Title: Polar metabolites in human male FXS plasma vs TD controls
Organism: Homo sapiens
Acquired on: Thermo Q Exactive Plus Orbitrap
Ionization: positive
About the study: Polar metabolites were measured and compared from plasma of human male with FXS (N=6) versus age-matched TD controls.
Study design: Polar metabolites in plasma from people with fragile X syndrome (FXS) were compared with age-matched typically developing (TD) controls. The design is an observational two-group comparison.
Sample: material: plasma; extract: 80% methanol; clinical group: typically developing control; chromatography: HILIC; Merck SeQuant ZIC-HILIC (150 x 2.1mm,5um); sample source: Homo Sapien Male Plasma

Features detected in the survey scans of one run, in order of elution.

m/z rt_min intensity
509.383 1.92 2.1e5
526.410 1.92 2.1e5
399.250 1.92 1.8e5
485.384 1.92 1.5e5
533.383 1.92 1.4e5
514.446 1.92 1.4e5
90.290 1.92 1.3e5
153.127 1.92 1.3e5
149.132 1.92 1.3e5
167.107 1.92 1.1e5
189.891 1.92 1.0e5
86.950 1.95 5.1e5
84.620 1.95 4.4e5
463.341 1.95 3.9e5
778.537 1.95 3.3e5
535.399 1.95 3.2e5
299.138 1.95 3.1e5
820.619 1.95 2.8e5
790.573 1.95 2.5e5
782.493 1.95 2.4e5
81.394 1.95 2.3e5
189.640 1.95 2.1e5
209.153 1.95 2.1e5
511.399 1.95 2.0e5
437.325 1.95 1.9e5
161.132 1.95 1.9e5
313.143 1.95 1.7e5
782.628 1.95 1.7e5
84.061 1.95 1.6e5
498.378 1.95 1.6e5
764.557 1.95 1.5e5
419.315 1.95 1.3e5
772.617 1.95 1.3e5
429.336 1.95 1.3e5
87.173 1.95 1.1e5
137.096 1.95 1.1e5
195.640 1.95 1.0e5
744.552 1.97 6.0e5
149.023 1.97 5.8e5
742.573 1.97 5.8e5
744.588 1.97 5.3e5
758.497 1.97 4.8e5
804.552 1.97 4.7e5
746.567 1.97 4.1e5
221.153 1.97 3.7e5
758.511 1.97 3.7e5
109.101 1.97 3.2e5
123.117 1.97 2.8e5
770.566 1.97 2.8e5
797.622 1.97 2.7e5
329.232 1.97 2.7e5
239.164 1.97 2.4e5
489.357 1.97 2.3e5
774.563 1.97 2.1e5
473.362 1.97 2.0e5
421.331 1.97 2.0e5
439.341 1.97 2.0e5
195.138 1.97 1.9e5
445.330 1.97 1.5e5
665.245 1.97 1.5e5
758.476 1.97 1.5e5
538.419 1.97 1.3e5
492.376 1.97 1.3e5
244.190 1.97 1.2e5
175.148 1.97 1.1e5
84.732 1.97 1.0e5
169.122 1.97 1.0e5
163.111 1.97 8.9e4
159.065 1.99 4.7e5
118.065 1.99 4.5e5
246.152 1.99 4.4e5
303.231 1.99 4.1e5
267.122 1.99 3.8e5
746.603 1.99 2.9e5
460.269 1.99 2.4e5
321.242 1.99 2.2e5
336.227 1.99 1.8e5
678.505 1.99 1.7e5
267.195 1.99 1.7e5
135.117 1.99 1.7e5
163.148 1.99 1.7e5
281.101 1.99 1.6e5
311.221 1.99 1.5e5
500.394 1.99 1.5e5
171.138 1.99 1.0e5
718.572 1.99 8.8e4
271.242 2.02 4.2e5
121.065 2.02 4.0e5
758.625 2.02 3.8e5
119.086 2.02 3.2e5
121.101 2.02 2.4e5
704.522 2.02 2.1e5
232.136 2.02 2.0e5
209.059 2.02 1.8e5
135.080 2.02 1.4e5
147.080 2.02 1.3e5
313.237 2.02 1.3e5
153.091 2.02 1.2e5
258.115 2.04 5.7e5
288.253 2.04 4.7e5
228.195 2.04 3.9e5
673.527 2.04 3.8e5
249.185 2.04 3.8e5
812.669 2.04 3.5e5
111.081 2.04 1.5e5
119.049 2.04 1.3e5
365.206 2.04 1.1e5
115.075 2.04 9.5e4
689.558 2.07 5.4e5
183.078 2.07 5.0e5
123.080 2.07 3.1e5
78.174 2.07 3.1e5
218.121 2.07 2.9e5
401.159 2.07 2.9e5
97.065 2.07 2.4e5
732.607 2.07 1.9e5
77.950 2.07 1.7e5
730.591 2.09 4.1e5
757.620 2.09 3.7e5
492.477 2.09 3.6e5
552.402 2.09 2.8e5
312.159 2.09 2.8e5
528.308 2.09 2.2e5
255.159 2.09 2.0e5
172.169 2.09 1.8e5
647.511 2.09 1.6e5
78.286 2.09 1.5e5
442.160 2.09 1.3e5
100.076 2.09 1.2e5
99.044 2.09 1.1e5
84.045 2.09 8.6e4
279.093 2.11 4.5e5
550.387 2.11 3.9e5
572.370 2.11 3.5e5
759.633 2.11 3.3e5
241.154 2.11 3.1e5
628.602 2.11 2.6e5
504.308 2.11 2.2e5
428.373 2.11 2.0e5
501.282 2.11 1.9e5
279.159 2.11 1.8e5
185.076 2.11 1.6e5
208.144 2.11 1.4e5
464.283 2.11 1.3e5
141.091 2.11 1.2e5
237.148 2.11 1.1e5
506.359 2.14 3.6e5
500.276 2.14 2.8e5
476.277 2.14 2.2e5
218.154 2.14 1.7e5
190.126 2.14 1.3e5
212.090 2.14 1.2e5
98.984 2.16 5.7e5
731.604 2.16 4.8e5
548.370 2.16 4.1e5
289.118 2.16 3.4e5
140.011 2.16 2.4e5
269.226 2.16 2.3e5
131.091 2.16 1.2e5
400.341 2.18 5.5e5
87.176 2.18 2.8e5
502.329 2.18 2.1e5
799.667 2.18 1.9e5
130.084 2.18 1.7e5
208.133 2.18 1.4e5
598.316 2.18 1.3e5
101.060 2.18 1.1e5
124.084 2.21 5.1e5
991.670 2.21 4.6e5
508.340 2.21 4.1e5
558.295 2.21 3.4e5
178.118 2.21 1.6e5
495.984 2.21 1.3e5
124.334 2.21 1.3e5
268.263 2.21 8.5e4
360.201 2.23 2.3e5
564.358 2.23 1.9e5
272.258 2.23 1.8e5
608.384 2.23 1.8e5
452.277 2.23 1.7e5
562.326 2.23 1.3e5
575.320 2.23 1.2e5
149.092 2.23 1.1e5
230.247 2.25 6.0e5
478.328 2.25 5.9e5
370.294 2.25 4.3e5
476.306 2.25 4.0e5
371.326 2.25 2.5e5
492.308 2.25 1.8e5
504.345 2.25 1.5e5
358.294 2.28 3.3e5
629.605 2.28 1.4e5
583.253 2.28 1.4e5
274.273 2.28 1.3e5
464.217 2.28 1.1e5
279.170 2.28 1.0e5
137.046 2.28 8.5e4
432.279 2.30 4.3e5
368.279 2.30 4.3e5
244.190 2.30 4.3e5
